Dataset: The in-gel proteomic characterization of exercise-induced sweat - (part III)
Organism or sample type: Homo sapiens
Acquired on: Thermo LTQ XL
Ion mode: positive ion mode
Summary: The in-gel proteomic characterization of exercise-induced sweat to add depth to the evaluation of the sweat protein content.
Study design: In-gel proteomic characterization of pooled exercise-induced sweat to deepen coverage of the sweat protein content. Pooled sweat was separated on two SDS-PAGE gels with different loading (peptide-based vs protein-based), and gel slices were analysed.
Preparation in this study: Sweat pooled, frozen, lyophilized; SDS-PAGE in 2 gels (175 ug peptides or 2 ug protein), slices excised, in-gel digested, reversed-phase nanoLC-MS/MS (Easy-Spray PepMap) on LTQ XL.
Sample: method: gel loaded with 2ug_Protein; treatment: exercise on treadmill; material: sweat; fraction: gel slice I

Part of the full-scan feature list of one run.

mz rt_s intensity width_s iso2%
977.808 741 6.2e3 52 -
562.852 741 5.9e3 163 -
782.800 741 5.8e3 82 -
694.847 741 5.7e3 89 -
626.843 741 5.5e3 82 -
854.784 741 4.9e3 82 -
688.910 741 4.5e3 45 -
554.853 749 2.3e4 170 -
988.781 749 2.0e4 101 -
985.820 749 1.6e4 86 -
582.858 749 1.4e4 170 -
590.851 749 1.2e4 129 -
966.799 749 1.2e4 129 -
750.812 749 1.1e4 78 -
1063.843 749 9.7e3 82 -
860.806 749 8.9e3 67 -
1232.736 749 8.6e3 59 -
836.877 749 8.6e3 105 -
738.815 749 8.2e3 86 -
695.911 749 8.2e3 119 -
668.828 749 7.5e3 119 -
1218.744 749 7.5e3 89 -
486.876 749 7.5e3 110 -
1058.887 749 7.3e3 111 -
700.806 749 6.5e3 89 -
1113.782 749 5.9e3 116 -
522.864 749 5.8e3 82 -
722.888 749 5.4e3 82 -
507.891 749 5.4e3 105 -
852.809 756 2.7e4 137 -
720.809 756 1.7e4 108 -
578.881 756 1.6e4 155 -
978.751 756 1.6e4 125 -
1104.767 756 1.5e4 133 -
1082.769 756 1.5e4 97 -
932.825 756 1.4e4 86 -
982.771 756 1.2e4 108 -
1004.753 756 1.2e4 93 -
482.898 756 1.2e4 148 -
842.815 756 1.0e4 123 -
956.788 756 8.5e3 67 -
602.875 756 7.2e3 97 -
934.803 756 7.1e3 94 -
955.825 756 6.7e3 104 -
706.840 756 6.7e3 148 -
520.851 756 5.8e3 130 -
630.819 756 5.5e3 71 -
713.871 764 1.8e4 107 -
676.846 764 1.6e4 123 -
577.897 764 1.6e4 155 -
1102.773 764 1.5e4 93 -
974.807 764 1.4e4 85 -
846.793 764 1.4e4 109 -
410.912 764 1.3e4 208 -
984.772 764 1.0e4 110 -
642.869 764 9.7e3 137 -
726.825 764 7.3e3 114 -
364.935 764 6.9e3 223 -
713.790 764 6.8e3 77 -
620.845 764 6.3e3 59 -
622.830 764 6.2e3 101 -
762.816 764 6.1e3 82 -
530.857 764 5.0e3 104 -
724.883 764 4.7e3 74 -
962.777 771 3.3e4 118 -
708.838 771 3.0e4 155 -
544.892 771 1.9e4 163 -
600.861 771 1.6e4 185 -
706.800 771 1.5e4 133 -
717.804 771 1.1e4 162 -
1092.735 771 1.0e4 103 -
794.812 771 8.8e3 148 -
1020.734 771 7.9e3 110 -
1124.752 771 7.1e3 101 -
843.748 771 5.8e3 97 -
690.827 778 4.0e4 177 -
968.793 778 3.1e4 119 -
442.906 778 2.0e4 215 -
972.818 778 1.2e4 66 -
850.833 778 9.6e3 110 -
732.803 778 9.0e3 74 -
1240.740 778 8.5e3 88 -
964.902 778 8.0e3 200 -
886.787 778 7.0e3 101 -
1114.725 778 7.0e3 103 -
700.868 778 6.8e3 127 -
425.956 778 6.4e3 133 -
723.824 778 6.1e3 92 -
454.899 786 2.0e4 320 -
848.793 786 1.9e4 89 -
571.878 786 1.6e4 155 -
701.884 786 7.8e3 97 -
854.810 786 7.6e3 48 -
832.819 793 6.1e4 140 -
576.842 793 3.0e4 185 -
712.817 793 2.4e4 140 -
1098.751 793 1.9e4 78 -
838.837 793 1.5e4 125 -
408.918 793 1.4e4 208 -
612.811 793 1.4e4 110 -
754.803 793 1.4e4 103 -
884.761 793 1.3e4 125 -
587.849 793 1.3e4 193 -
842.776 793 1.3e4 162 -
494.868 793 1.2e4 101 -
594.922 793 1.2e4 108 -
814.827 793 1.1e4 170 -
975.834 793 1.1e4 133 -
1234.723 793 1.0e4 64 -
634.802 793 9.4e3 71 -
969.854 793 8.7e3 78 -
666.852 793 8.1e3 118 -
550.959 793 8.0e3 276 -
844.811 793 7.7e3 92 -
666.832 793 7.2e3 131 -
605.838 793 5.4e3 177 -
826.802 798 3.6e4 140 -
718.832 798 1.7e4 103 -
980.786 798 1.1e4 97 -
457.894 798 9.4e3 125 -
944.778 798 8.4e3 107 -
488.872 798 8.3e3 107 -
671.824 798 8.1e3 103 -
442.828 798 5.9e3 66 -
795.870 798 5.5e3 48 -
436.888 805 1.1e4 269 -
509.872 805 8.6e3 163 -
628.783 805 7.2e3 163 -
412.908 805 7.0e3 148 -
451.871 805 6.8e3 142 -
515.889 805 6.6e3 125 -
963.787 805 6.2e3 33 -
572.863 812 3.6e4 200 -
702.862 812 3.3e4 133 -
482.853 812 1.9e4 170 -
446.886 812 1.6e4 170 -
841.832 812 1.2e4 137 -
436.966 812 1.2e4 276 -
859.772 812 1.1e4 74 -
628.857 812 3.7e3 47 -
566.887 819 5.1e4 163 -
748.785 819 1.4e4 125 -
770.775 819 8.7e3 59 -
678.839 819 7.7e3 47 -
578.804 819 7.0e3 39 -
890.778 819 6.8e3 66 -
557.829 819 6.7e3 59 -
376.885 819 6.4e3 28 -
833.883 819 6.4e3 66 -
612.871 819 5.6e3 45 -
441.922 826 3.9e4 223 -
555.914 826 2.6e4 215 -
618.829 826 1.6e4 155 -
394.903 826 1.1e4 163 -
801.779 826 1.0e4 110 -
689.828 826 9.2e3 141 -
828.928 826 7.1e3 156 -
484.850 826 6.8e3 125 -
570.825 826 6.8e3 103 -
491.924 826 6.6e3 41 -
352.897 826 6.2e3 140 -
714.856 826 6.1e3 125 -
705.802 826 5.2e3 54 -
440.868 834 1.8e4 268 -
645.847 834 1.0e4 148 -
439.865 834 9.0e3 142 -
438.922 834 8.4e3 69 -
615.828 834 5.9e3 26 -
556.886 838 1.4e4 148 -
432.885 838 9.7e3 154 -
408.880 838 8.7e3 194 -
723.800 838 7.7e3 89 -
425.898 838 7.7e3 185 -
599.841 838 5.9e3 125 -
517.843 838 5.6e3 41 -
587.780 844 1.5e4 85 -
576.789 844 1.4e4 78 -
606.753 844 7.1e3 63 -
620.828 844 6.5e3 88 -
530.878 844 5.8e3 96 -
617.747 844 5.6e3 56 -
724.809 852 1.5e4 115 -
367.684 852 1.3e4 94 -
598.771 852 1.1e4 78 -
599.760 852 9.3e3 84 -
373.898 852 9.1e3 223 -
665.805 852 7.6e3 70 -
535.847 859 1.2e4 89 -
775.803 859 7.3e3 43 -
416.899 859 7.2e3 202 -
740.378 859 6.9e3 74 -
578.124 859 6.2e3 137 -
718.395 867 1.4e4 86 -
970.881 867 1.3e4 63 -
376.898 867 8.2e3 84 -
518.233 867 6.1e3 48 -
555.836 867 6.0e3 77 -
498.827 867 6.0e3 126 -
494.847 874 7.9e3 201 -
488.270 882 9.8e3 60 -
